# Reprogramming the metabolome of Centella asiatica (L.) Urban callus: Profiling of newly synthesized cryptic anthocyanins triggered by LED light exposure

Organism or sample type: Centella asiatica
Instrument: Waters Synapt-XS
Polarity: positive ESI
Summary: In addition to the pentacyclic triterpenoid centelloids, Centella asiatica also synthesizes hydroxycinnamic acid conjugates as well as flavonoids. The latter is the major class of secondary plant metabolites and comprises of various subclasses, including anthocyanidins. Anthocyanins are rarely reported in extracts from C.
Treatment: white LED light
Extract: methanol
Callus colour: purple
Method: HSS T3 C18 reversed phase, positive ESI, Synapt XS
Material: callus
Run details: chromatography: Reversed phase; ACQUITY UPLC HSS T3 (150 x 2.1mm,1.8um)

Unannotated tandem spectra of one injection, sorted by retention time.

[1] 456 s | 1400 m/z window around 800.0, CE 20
153.1387 999
308.1102 475

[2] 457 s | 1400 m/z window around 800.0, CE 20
153.1441 999
153.1357 962
308.1184 688
308.1033 392

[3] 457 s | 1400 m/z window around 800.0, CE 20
153.1381 999
153.1328 680
308.1185 354
308.1004 227

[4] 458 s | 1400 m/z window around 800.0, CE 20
251.0823 999
251.0954 742

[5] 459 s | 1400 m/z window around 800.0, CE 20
251.0741 999
251.0858 826
163.0915 697

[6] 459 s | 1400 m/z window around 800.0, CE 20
163.0868 999
251.0831 952
308.1005 408
308.1253 188

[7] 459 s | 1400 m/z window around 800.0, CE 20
163.0873 999
251.0855 865
251.0698 509
163.0744 233
308.1124 194
251.1076 186
308.1290 182

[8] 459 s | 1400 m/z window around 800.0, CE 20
251.0822 999
163.0890 747
308.0971 387
251.1054 315
308.1176 237
308.1451 78

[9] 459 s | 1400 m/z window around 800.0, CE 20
251.0866 999
251.0762 654
163.0870 466
308.1042 256
163.0691 232
308.1169 217

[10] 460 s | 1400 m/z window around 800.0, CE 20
251.0834 999
163.0886 578
308.1137 261
308.0891 62

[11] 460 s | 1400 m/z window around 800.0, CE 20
163.0882 999
251.0851 898
308.1094 433
308.0833 50

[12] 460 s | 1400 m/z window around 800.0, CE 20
251.0782 999
251.0911 889
163.0867 632
308.1013 344
251.1093 326
308.1165 313
308.1451 26
